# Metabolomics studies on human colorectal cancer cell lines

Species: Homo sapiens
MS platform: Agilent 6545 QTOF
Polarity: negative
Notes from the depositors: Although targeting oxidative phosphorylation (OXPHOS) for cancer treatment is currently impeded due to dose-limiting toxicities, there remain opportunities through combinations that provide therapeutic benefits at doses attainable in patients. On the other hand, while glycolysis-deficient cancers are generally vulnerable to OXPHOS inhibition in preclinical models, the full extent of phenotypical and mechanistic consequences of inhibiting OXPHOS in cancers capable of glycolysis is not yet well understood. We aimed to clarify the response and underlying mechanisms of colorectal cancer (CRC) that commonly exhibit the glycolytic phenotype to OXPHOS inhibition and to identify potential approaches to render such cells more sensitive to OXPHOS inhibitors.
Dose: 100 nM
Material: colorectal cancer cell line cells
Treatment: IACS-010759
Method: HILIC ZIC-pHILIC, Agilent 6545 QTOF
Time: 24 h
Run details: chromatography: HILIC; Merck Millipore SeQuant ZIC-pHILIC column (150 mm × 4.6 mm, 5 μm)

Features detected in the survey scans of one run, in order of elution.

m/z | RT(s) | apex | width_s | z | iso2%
603.985 | 1201 | 2.1e3 | 7 | - | -
344.978 | 1201 | 3.2e3 | 252 | - | -
257.923 | 1201 | 2.0e3 | 7 | - | -
482.960 | 1203 | 5.9e3 | 20 | - | -
482.985 | 1203 | 3.5e3 | 14 | - | -
144.975 | 1203 | 3.2e3 | 36 | - | -
292.827 | 1205 | 3.6e3 | 9 | - | -
417.094 | 1205 | 2.7e3 | 14 | - | -
138.942 | 1205 | 7.9e3 | 158 | - | -
138.956 | 1208 | 4.3e3 | 45 | - | -
562.900 | 1208 | 2.0e3 | 13 | - | -
588.073 | 1208 | 2.1e3 | 14 | - | -
174.972 | 1209 | 2.5e3 | 20 | - | -
120.053 | 1211 | 4.0e3 | 11 | - | -
220.905 | 1213 | 5.1e3 | 137 | - | -
302.927 | 1213 | 2.2e3 | 93 | - | -
111.001 | 1214 | 2.0e3 | 51 | - | -
78.978 | 1214 | 2.2e3 | 5 | - | -
414.788 | 1215 | 2.1e3 | 16 | - | -
276.853 | 1216 | 6.8e3 | 119 | - | -
480.736 | 1216 | 3.5e3 | 117 | - | -
71.015 | 1217 | 5.6e3 | 22 | - | -
339.009 | 1218 | 4.1e3 | 14 | - | -
338.988 | 1218 | 7.9e3 | 22 | - | -
496.736 | 1218 | 2.1e3 | 18 | - | -
376.944 | 1218 | 2.0e3 | 22 | - | -
358.798 | 1220 | 7.1e3 | 108 | - | -
236.908 | 1220 | 2.1e3 | 11 | - | -
71.025 | 1222 | 2.9e3 | 22 | - | -
306.078 | 1223 | 2.1e3 | 9 | - | -
414.788 | 1224 | 2.6e3 | 21 | - | -
258.940 | 1226 | 3.6e3 | 51 | - | -
78.978 | 1226 | 2.4e3 | 3 | - | -
170.969 | 1228 | 2.2e3 | 22 | - | -
458.754 | 1229 | 2.3e3 | 74 | - | -
276.873 | 1230 | 3.4e3 | 108 | - | -
72.981 | 1231 | 4.1e3 | 73 | - | -
360.797 | 1231 | 3.0e3 | 49 | - | -
352.077 | 1231 | 2.7e3 | 5 | - | -
481.974 | 1231 | 2.3e3 | 22 | - | -
236.880 | 1231 | 8.6e3 | 12 | - | -
374.795 | 1231 | 3.9e3 | 23 | - | -
496.710 | 1233 | 4.7e3 | 83 | - | -
120.053 | 1233 | 4.6e3 | 14 | - | -
358.821 | 1233 | 3.4e3 | 37 | - | -
498.708 | 1233 | 2.9e3 | 75 | - | -
292.846 | 1234 | 4.0e3 | 26 | - | -
96.990 | 1235 | 3.3e3 | 8 | - | -
238.877 | 1235 | 2.9e3 | 68 | - | -
162.948 | 1235 | 2.5e3 | 39 | - | -
496.736 | 1235 | 2.4e3 | 11 | - | -
414.764 | 1235 | 5.2e3 | 97 | - | -
430.762 | 1235 | 2.1e3 | 16 | - | -
376.770 | 1239 | 3.4e3 | 60 | - | -
222.885 | 1239 | 2.4e3 | 39 | - | -
118.958 | 1240 | 2.1e3 | 98 | - | -
236.879 | 1242 | 9.2e3 | 80 | - | -
358.819 | 1242 | 3.3e3 | 11 | - | -
514.681 | 1242 | 2.3e3 | 43 | - | -
120.053 | 1243 | 4.1e3 | 7 | - | -
374.795 | 1243 | 4.0e3 | 18 | - | -
138.956 | 1243 | 4.0e3 | 98 | - | -
374.772 | 1244 | 8.3e3 | 70 | - | -
191.019 | 1245 | 9.7e3 | 18 | - | -
430.738 | 1245 | 4.1e3 | 64 | - | -
430.763 | 1246 | 2.5e3 | 43 | - | -
337.925 | 1246 | 2.2e3 | 11 | - | -
336.816 | 1247 | 3.9e3 | 69 | - | -
111.009 | 1247 | 2.6e3 | 29 | - | -
292.827 | 1247 | 7.4e3 | 77 | - | -
436.772 | 1247 | 2.1e3 | 42 | - | -
191.036 | 1248 | 5.1e3 | 20 | - | -
238.859 | 1248 | 4.9e3 | 79 | - | -
512.684 | 1248 | 3.6e3 | 63 | - | -
294.825 | 1248 | 2.8e3 | 46 | - | -
596.666 | 1248 | 2.6e3 | 68 | - | -
156.914 | 1249 | 2.2e3 | 66 | - | -
474.728 | 1250 | 3.0e3 | 71 | - | -
72.970 | 1251 | 8.4e3 | 76 | - | -
432.736 | 1253 | 2.2e3 | 71 | - | -
416.763 | 1254 | 2.3e3 | 50 | - | -
336.838 | 1255 | 2.2e3 | 28 | - | -
336.815 | 1256 | 3.5e3 | 8 | - | -
134.916 | 1256 | 2.5e3 | 22 | - | -
337.926 | 1256 | 2.2e3 | 5 | - | -
96.960 | 1258 | 8.2e3 | 24 | - | -
560.899 | 1258 | 2.9e3 | 29 | - | -
294.828 | 1258 | 2.3e3 | 7 | - | -
352.097 | 1258 | 2.0e3 | 28 | - | -
374.795 | 1258 | 3.7e3 | 9 | - | -
422.086 | 1260 | 2.2e3 | 18 | - | -
358.820 | 1262 | 3.6e3 | 57 | - | -
116.973 | 1263 | 6.9e3 | 103 | - | -
281.003 | 1264 | 2.1e3 | 11 | - | -
417.094 | 1264 | 2.1e3 | 19 | - | -
258.941 | 1266 | 3.2e3 | 14 | - | -
78.978 | 1268 | 2.6e3 | 37 | - | -
374.795 | 1270 | 3.2e3 | 9 | - | -
458.755 | 1270 | 2.1e3 | 32 | - | -
496.737 | 1270 | 2.1e3 | 11 | - | -
337.926 | 1274 | 2.3e3 | 19 | - | -
162.948 | 1274 | 2.3e3 | 33 | - | -
120.053 | 1276 | 4.6e3 | 3 | - | -
414.787 | 1277 | 2.2e3 | 22 | - | -
360.797 | 1279 | 2.7e3 | 44 | - | -
281.002 | 1279 | 2.4e3 | 41 | - | -
294.825 | 1279 | 2.4e3 | 34 | - | -
231.005 | 1282 | 2.2e3 | 62 | - | -
374.795 | 1285 | 2.5e3 | 11 | - | -
398.814 | 1288 | 2.1e3 | 29 | - | -
1047.903 | 1290 | 3.0e3 | 307 | - | -
398.791 | 1292 | 4.1e3 | 55 | - | -
521.982 | 1292 | 2.6e3 | 20 | - | -
100.999 | 1295 | 2.2e3 | 65 | - | -
337.925 | 1295 | 2.1e3 | 13 | - | -
231.002 | 1296 | 2.3e3 | 5 | - | -
120.053 | 1297 | 4.7e3 | 18 | - | -
464.762 | 1298 | 2.4e3 | 44 | - | -
144.975 | 1299 | 3.7e3 | 64 | - | -
174.972 | 1299 | 2.6e3 | 11 | - | -
165.000 | 1300 | 2.0e3 | 11 | - | -
163.988 | 1302 | 2.2e3 | 33 | - | -
96.990 | 1302 | 3.5e3 | 8 | - | -
417.096 | 1302 | 2.8e3 | 15 | - | -
444.994 | 1302 | 2.0e3 | 7 | - | -
342.846 | 1303 | 2.3e3 | 53 | - | -
197.975 | 1305 | 2.2e3 | 35 | - | -
188.998 | 1306 | 3.3e3 | 126 | - | -
260.900 | 1307 | 2.1e3 | 7 | - | -
382.817 | 1308 | 2.8e3 | 46 | - | -
417.096 | 1308 | 3.9e3 | 3 | - | -
560.901 | 1308 | 2.7e3 | 9 | - | -
337.926 | 1310 | 2.6e3 | 8 | - | -
579.025 | 1311 | 5.8e3 | 20 | - | -
100.986 | 1312 | 3.0e3 | 65 | - | -
260.879 | 1312 | 4.5e3 | 58 | - | -
242.979 | 1312 | 2.1e3 | 27 | - | -
120.053 | 1314 | 4.9e3 | 23 | - | -
330.979 | 1314 | 4.4e3 | 159 | - | -
444.996 | 1314 | 2.2e3 | 9 | - | -
394.998 | 1315 | 2.5e3 | 41 | - | -
234.941 | 1316 | 2.0e3 | 7 | - | -
144.991 | 1318 | 2.8e3 | 81 | - | -
560.899 | 1319 | 2.4e3 | 14 | - | -
234.923 | 1320 | 4.1e3 | 15 | - | -
544.966 | 1322 | 2.9e3 | 102 | - | -
258.940 | 1323 | 4.4e3 | 126 | - | -
326.850 | 1323 | 3.3e3 | 40 | - | -
257.932 | 1324 | 2.1e3 | 4 | - | -
603.985 | 1325 | 2.1e3 | 7 | - | -
352.098 | 1326 | 5.1e3 | 18 | 1 | -
78.977 | 1326 | 3.0e3 | 51 | - | -
122.982 | 1326 | 2.0e3 | 24 | - | -
310.875 | 1327 | 2.2e3 | 11 | - | -
366.844 | 1327 | 2.2e3 | 44 | - | -
234.941 | 1327 | 2.6e3 | 8 | - | -
272.882 | 1328 | 2.0e3 | 12 | - | -
257.925 | 1329 | 2.0e3 | 7 | - | -
197.958 | 1330 | 4.3e3 | 195 | - | -
204.913 | 1331 | 6.0e3 | 78 | - | -
444.995 | 1331 | 2.4e3 | 7 | - | -
244.925 | 1331 | 2.2e3 | 19 | - | -
233.019 | 1331 | 2.1e3 | 34 | - | -
242.979 | 1331 | 2.1e3 | 22 | - | -
244.906 | 1333 | 3.6e3 | 99 | - | -
238.981 | 1334 | 2.2e3 | 7 | - | -
111.002 | 1335 | 2.0e3 | 4 | - | -
120.053 | 1337 | 5.5e3 | 25 | - | -
603.987 | 1337 | 2.6e3 | 16 | - | -
313.952 | 1337 | 2.3e3 | 12 | - | -
255.232 | 1339 | 2.8e3 | 189 | - | -
204.930 | 1340 | 3.4e3 | 80 | - | -
128.021 | 1341 | 3.2e3 | 47 | - | -
156.960 | 1343 | 5.2e3 | 14 | - | -
234.939 | 1345 | 2.9e3 | 13 | - | -
828.989 | 1345 | 2.7e3 | 563 | - | -
139.014 | 1345 | 2.2e3 | 57 | - | -
352.097 | 1346 | 5.8e3 | 8 | - | -
139.000 | 1347 | 2.5e3 | 11 | - | -
270.939 | 1348 | 2.6e3 | 91 | - | -
189.031 | 1348 | 2.3e3 | 20 | - | -
560.900 | 1349 | 2.2e3 | 7 | - | -
394.998 | 1349 | 2.2e3 | 12 | - | -
197.975 | 1349 | 2.0e3 | 96 | - | -
257.924 | 1350 | 2.5e3 | 15 | - | -
380.976 | 1352 | 2.8e3 | 94 | - | -
166.054 | 1352 | 2.6e3 | 157 | - | -
244.925 | 1352 | 2.1e3 | 9 | - | -
174.971 | 1354 | 7.1e3 | 5 | - | -
188.981 | 1354 | 6.0e3 | 224 | - | -
210.972 | 1355 | 4.6e3 | 134 | - | -
311.168 | 1355 | 2.1e3 | 76 | - | -
138.956 | 1355 | 2.0e3 | 7 | - | -
325.184 | 1356 | 2.2e3 | 67 | - | -
289.950 | 1356 | 2.1e3 | 25 | - | -
138.986 | 1356 | 5.6e3 | 66 | - | -
416.088 | 1356 | 3.3e3 | 134 | - | -
239.158 | 1356 | 2.3e3 | 68 | - | -
416.111 | 1356 | 2.2e3 | 4 | - | -
115.934 | 1357 | 3.1e3 | 174 | - | -
418.080 | 1357 | 3.1e3 | 6 | - | -
560.900 | 1357 | 2.4e3 | 7 | - | -
144.061 | 1357 | 2.1e3 | 126 | - | -
352.098 | 1358 | 5.5e3 | 9 | - | -
281.002 | 1358 | 2.4e3 | 49 | - | -
144.045 | 1360 | 3.8e3 | 106 | - | -
237.143 | 1360 | 4.3e3 | 89 | - | -
603.986 | 1360 | 2.3e3 | 7 | - | -
223.170 | 1361 | 3.2e3 | 92 | - | -
233.022 | 1361 | 2.2e3 | 6 | - | -
115.921 | 1362 | 5.9e3 | 154 | - | -
120.052 | 1362 | 4.9e3 | 9 | - | -
310.876 | 1362 | 3.1e3 | 41 | - | -
156.959 | 1362 | 4.7e3 | 4 | - | -
234.939 | 1362 | 3.7e3 | 8 | - | -
122.983 | 1362 | 2.8e3 | 55 | - | -
418.099 | 1363 | 2.2e3 | 16 | - | -
350.871 | 1363 | 2.0e3 | 21 | - | -
96.990 | 1364 | 4.7e3 | 11 | - | -
138.956 | 1364 | 2.6e3 | 7 | - | -
394.976 | 1365 | 4.8e3 | 156 | - | -
189.032 | 1366 | 2.9e3 | 19 | - | -
288.949 | 1366 | 9.8e3 | 116 | - | -
394.997 | 1366 | 2.5e3 | 21 | - | -
231.005 | 1367 | 2.7e3 | 30 | - | -
210.990 | 1367 | 2.5e3 | 147 | - | -
78.978 | 1368 | 3.1e3 | 36 | - | -
180.989 | 1368 | 2.1e3 | 66 | - | -
132.923 | 1368 | 3.2e3 | 133 | - | -
61.999 | 1369 | 4.6e3 | 105 | - | -
61.989 | 1370 | 7.4e3 | 164 | - | -
417.095 | 1370 | 6.9e3 | 12 | - | -
133.015 | 1370 | 2.8e3 | 74 | - | -
370.868 | 1370 | 2.8e3 | 101 | - | -
430.972 | 1370 | 2.1e3 | 89 | - | -
234.923 | 1371 | 7.5e3 | 122 | - | -
313.952 | 1372 | 3.9e3 | 55 | - | -
88.988 | 1373 | 4.0e3 | 71 | - | -
444.997 | 1373 | 2.1e3 | 22 | - | -
560.899 | 1375 | 2.0e3 | 9 | - | -
196.921 | 1375 | 2.2e3 | 47 | - | -
188.052 | 1375 | 2.0e3 | 63 | - | -
96.990 | 1376 | 5.4e3 | 8 | - | -
214.931 | 1376 | 2.1e3 | 68 | - | -
238.978 | 1377 | 3.5e3 | 213 | - | -
310.876 | 1378 | 2.7e3 | 21 | - | -
96.960 | 1378 | 2.4e3 | 122 | - | -
196.907 | 1379 | 3.3e3 | 5 | - | -
310.922 | 1379 | 4.1e3 | 12 | - | -
188.939 | 1380 | 5.2e3 | 108 | - | -
165.018 | 1381 | 2.2e3 | 33 | - | -
122.968 | 1381 | 5.9e3 | 126 | - | -
293.175 | 1381 | 3.1e3 | 72 | - | -
391.907 | 1382 | 3.6e3 | 100 | - | -
293.911 | 1382 | 2.3e3 | 47 | - | -
89.000 | 1382 | 2.1e3 | 14 | - | -
311.168 | 1383 | 2.2e3 | 30 | - | -
326.031 | 1384 | 2.8e3 | 59 | - | -
228.931 | 1385 | 3.3e3 | 105 | - | -
189.032 | 1385 | 2.7e3 | 9 | - | -
366.926 | 1388 | 2.9e3 | 93 | - | -
133.029 | 1388 | 2.0e3 | 34 | - | -
137.988 | 1389 | 2.6e3 | 124 | - | -
603.987 | 1390 | 2.3e3 | 13 | - | -
350.866 | 1390 | 2.0e3 | 10 | - | -
156.947 | 1391 | 9.6e3 | 130 | - | -
444.972 | 1391 | 3.4e3 | 37 | - | -
287.953 | 1391 | 2.8e3 | 66 | - | -
312.900 | 1391 | 2.4e3 | 74 | - | -
239.157 | 1391 | 2.2e3 | 12 | - | -
233.924 | 1391 | 9.8e3 | 126 | - | -
155.962 | 1391 | 6.8e3 | 156 | - | -
394.998 | 1391 | 2.2e3 | 20 | - | -
311.901 | 1393 | 2.2e3 | 90 | - | -
245.917 | 1393 | 2.2e3 | 54 | - | -
417.096 | 1394 | 8.0e3 | 21 | - | -
352.097 | 1396 | 5.3e3 | 52 | - | -
170.997 | 1396 | 2.7e3 | 62 | - | -
288.969 | 1396 | 5.6e3 | 120 | - | -
130.993 | 1396 | 3.2e3 | 106 | - | -
418.099 | 1396 | 2.0e3 | 9 | - | -
257.925 | 1397 | 2.4e3 | 32 | - | -
241.965 | 1397 | 2.1e3 | 111 | - | -
352.859 | 1398 | 2.6e3 | 65 | - | -
310.902 | 1398 | 9.4e3 | 120 | - | -
77.970 | 1399 | 6.4e3 | 185 | - | -
198.971 | 1399 | 6.1e3 | 557 | - | -
267.160 | 1399 | 2.0e3 | 126 | - | -
313.930 | 1400 | 7.0e3 | 126 | - | -
294.899 | 1400 | 3.8e3 | 64 | - | -
337.908 | 1400 | 2.6e3 | 7 | - | -
444.996 | 1400 | 2.0e3 | 17 | - | -
214.914 | 1401 | 3.8e3 | 118 | - | -
257.928 | 1401 | 2.5e3 | 9 | - | -
292.911 | 1402 | 8.1e3 | 103 | - | -
188.998 | 1402 | 3.2e3 | 95 | - | -
326.031 | 1402 | 2.5e3 | 7 | - | -
228.950 | 1402 | 2.0e3 | 93 | - | -
435.106 | 1402 | 2.2e3 | 6 | - | -
326.037 | 1404 | 2.3e3 | 11 | - | -
132.938 | 1404 | 2.1e3 | 133 | - | -
137.936 | 1404 | 3.8e3 | 110 | - | -
310.876 | 1405 | 2.4e3 | 8 | - | -
233.942 | 1406 | 5.1e3 | 132 | - | -
281.003 | 1408 | 2.3e3 | 41 | - | -
302.927 | 1408 | 2.2e3 | 193 | - | -
418.099 | 1408 | 2.1e3 | 4 | - | -
294.900 | 1409 | 3.7e3 | 24 | - | -
231.005 | 1409 | 2.1e3 | 14 | - | -
310.876 | 1411 | 2.9e3 | 7 | - | -
313.952 | 1414 | 3.3e3 | 20 | - | -
417.095 | 1418 | 7.6e3 | 26 | - | -
197.975 | 1419 | 2.6e3 | 14 | - | -
122.983 | 1420 | 2.8e3 | 67 | - | -
418.098 | 1420 | 2.3e3 | 20 | - | -
242.979 | 1420 | 2.1e3 | 151 | - | -
293.911 | 1420 | 2.1e3 | 18 | - | -
188.955 | 1421 | 2.8e3 | 106 | - | -
435.084 | 1421 | 3.9e3 | 120 | - | -
336.898 | 1422 | 4.0e3 | 162 | - | -
310.922 | 1422 | 4.0e3 | 11 | - | -
293.890 | 1423 | 3.9e3 | 45 | - | -
78.968 | 1423 | 4.6e3 | 85 | - | -
199.954 | 1423 | 2.4e3 | 93 | - | -
197.906 | 1424 | 2.0e3 | 8 | - | -
294.897 | 1425 | 3.2e3 | 5 | - | -
435.105 | 1429 | 2.2e3 | 11 | - | -
313.952 | 1429 | 3.1e3 | 32 | - | -
352.858 | 1430 | 3.2e3 | 16 | 1 | -
197.908 | 1430 | 2.0e3 | 7 | - | -
326.032 | 1431 | 2.6e3 | 31 | - | -
336.918 | 1431 | 2.3e3 | 19 | - | -
406.924 | 1431 | 2.8e3 | 4 | - | -
239.158 | 1431 | 2.2e3 | 38 | - | -
274.900 | 1432 | 4.2e3 | 13 | - | -
352.859 | 1435 | 3.3e3 | 50 | - | -
118.941 | 1435 | 3.1e3 | 7 | - | -
120.053 | 1436 | 5.1e3 | 23 | - | -
258.940 | 1436 | 4.5e3 | 87 | - | -
156.960 | 1436 | 4.1e3 | 9 | - | -
114.947 | 1437 | 3.8e3 | 59 | - | -
294.901 | 1437 | 3.7e3 | 33 | - | -
406.924 | 1437 | 2.7e3 | 6 | - | -
337.902 | 1437 | 2.3e3 | 11 | - | -
350.882 | 1438 | 5.5e3 | 22 | - | -
274.885 | 1439 | 9.3e3 | 83 | - | -
139.001 | 1439 | 2.2e3 | 7 | - | -
257.944 | 1439 | 2.0e3 | 11 | - | -
469.944 | 1439 | 2.6e3 | 197 | - | -
351.860 | 1440 | 3.7e3 | 48 | - | -
1116.905 | 1441 | 2.0e3 | 124 | 1 | -
270.889 | 1442 | 4.0e3 | 26 | - | -
242.961 | 1444 | 4.5e3 | 298 | - | -
259.921 | 1444 | 2.2e3 | 103 | - | -
188.955 | 1446 | 2.1e3 | 19 | - | -
428.837 | 1446 | 2.7e3 | 53 | - | -
273.903 | 1448 | 7.5e3 | 47 | - | -
292.911 | 1448 | 5.7e3 | 24 | - | -
270.888 | 1448 | 4.2e3 | 37 | - | -
178.909 | 1450 | 3.0e3 | 63 | - | -
178.893 | 1450 | 3.9e3 | 51 | - | -
174.901 | 1450 | 2.9e3 | 51 | - | -
352.880 | 1450 | 2.0e3 | 16 | - | -
257.928 | 1451 | 2.5e3 | 12 | - | -
351.882 | 1451 | 2.0e3 | 18 | - | -
418.098 | 1452 | 2.1e3 | 7 | - | -
120.053 | 1452 | 5.2e3 | 18 | - | -
177.912 | 1453 | 4.4e3 | 64 | - | -
159.892 | 1454 | 8.8e3 | 62 | - | -
350.881 | 1454 | 5.2e3 | 34 | - | -
114.934 | 1454 | 8.7e3 | 51 | - | -
234.941 | 1455 | 2.7e3 | 3 | - | -
97.932 | 1455 | 2.5e3 | 13 | - | -
83.931 | 1456 | 2.5e3 | 14 | - | -
122.989 | 1456 | 2.0e3 | 7 | - | -
603.987 | 1456 | 2.1e3 | 13 | - | -
192.927 | 1457 | 8.3e3 | 62 | - | -
118.929 | 1457 | 5.6e3 | 57 | - | -
118.942 | 1457 | 2.8e3 | 7 | - | -
128.035 | 1458 | 2.6e3 | 5 | - | -
270.907 | 1458 | 2.2e3 | 19 | - | -
1115.904 | 1458 | 4.6e3 | 128 | - | -
159.908 | 1459 | 4.1e3 | 60 | - | -
154.036 | 1459 | 2.1e3 | 17 | - | -
156.946 | 1460 | 6.1e3 | 22 | - | -
1037.927 | 1460 | 4.1e3 | 60 | - | -
234.923 | 1460 | 4.2e3 | 19 | - | -
164.984 | 1460 | 3.8e3 | 248 | - | -
234.941 | 1462 | 2.2e3 | 16 | - | -
100.934 | 1464 | 4.1e3 | 154 | - | -
156.959 | 1465 | 3.8e3 | 8 | - | -
198.970 | 1466 | 5.5e3 | 16 | - | -
328.945 | 1467 | 2.6e3 | 18 | - | -
257.925 | 1467 | 3.1e3 | 74 | - | -
86.012 | 1468 | 2.2e3 | 36 | - | -
373.082 | 1469 | 2.1e3 | 141 | - | -
273.903 | 1470 | 5.7e3 | 22 | - | -
352.864 | 1471 | 2.1e3 | 18 | - | -
178.903 | 1473 | 2.0e3 | 4 | - | -
233.925 | 1473 | 4.7e3 | 14 | - | -
